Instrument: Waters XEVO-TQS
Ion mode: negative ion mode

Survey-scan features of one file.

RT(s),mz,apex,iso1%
149,223.301,5.6e6,-
149,221.700,5.6e6,-
149,198.205,5.5e6,-
149,199.293,4.9e6,-
149,297.114,4.0e6,-
149,163.121,4.0e6,-
149,222.084,3.9e6,-
149,162.417,3.5e6,-
149,311.710,2.9e6,-
151,124.067,1.4e7,-
151,125.860,1.2e7,-
151,125.796,1.1e7,-
151,125.668,1.1e7,-
151,126.116,9.7e6,-
151,199.869,9.5e6,-
151,223.813,7.8e6,-
151,199.549,7.1e6,-
151,212.225,6.9e6,-
151,125.412,6.5e6,-
151,255.630,5.8e6,-
151,221.380,5.4e6,-
151,125.348,4.7e6,-
151,255.950,4.5e6,-
151,255.822,4.5e6,-
151,255.758,4.4e6,-
151,200.125,4.2e6,-
151,256.078,4.2e6,-
151,225.605,4.1e6,-
151,195.196,3.9e6,-
151,199.229,3.7e6,-
151,284.502,3.6e6,-
151,123.299,3.2e6,-
154,124.003,1.4e7,-
154,124.131,1.2e7,-
154,125.924,1.2e7,-
154,125.988,1.2e7,-
154,224.069,5.1e6,-
154,225.541,4.6e6,-
154,256.270,4.2e6,-
154,225.477,4.1e6,-
154,150.509,3.8e6,-
154,178.486,3.4e6,-
154,127.524,3.4e6,-
154,226.053,2.6e6,-
157,123.683,1.4e7,-
157,126.052,1.3e7,-
157,123.747,1.2e7,-
157,178.998,1.1e7,-
157,283.606,9.8e6,-
157,223.621,9.5e6,-
157,255.566,9.1e6,-
157,126.180,8.8e6,-
157,178.742,8.5e6,-
157,223.877,8.3e6,-
157,124.195,7.0e6,-
157,223.365,6.7e6,-
157,223.429,6.4e6,-
157,221.892,6.2e6,-
157,221.828,6.0e6,-
157,225.861,5.8e6,-
157,151.213,5.4e6,-
157,225.797,5.2e6,-
157,225.669,5.1e6,-
157,223.237,5.0e6,-
157,225.989,4.5e6,-
157,225.925,4.4e6,-
157,225.285,3.8e6,-
157,224.133,3.6e6,-
157,221.252,2.3e6,-
159,125.732,1.1e7,-
159,123.491,1.1e7,-
159,123.427,1.1e7,-
159,223.685,9.3e6,-
159,125.540,8.7e6,-
159,224.005,7.7e6,-
159,223.941,7.0e6,-
159,123.363,5.9e6,-
159,221.956,5.8e6,-
159,150.957,5.7e6,-
159,221.444,5.2e6,-
159,221.764,5.1e6,-
159,221.572,5.0e6,-
159,222.020,4.4e6,-
159,221.316,3.4e6,-
159,127.396,2.5e6,-
162,296.986,5.2e6,-
162,150.765,4.7e6,-
162,179.447,4.0e6,-
162,312.478,3.6e6,-
162,200.701,3.5e6,-
162,127.460,2.6e6,-
165,179.062,1.2e7,-
165,151.149,5.6e6,-
165,150.829,5.6e6,-
165,283.798,5.0e6,-
165,124.259,4.6e6,-
165,150.637,4.5e6,-
165,200.829,3.2e6,-
165,450.814,2.4e6,-
165,314.206,2.1e6,-
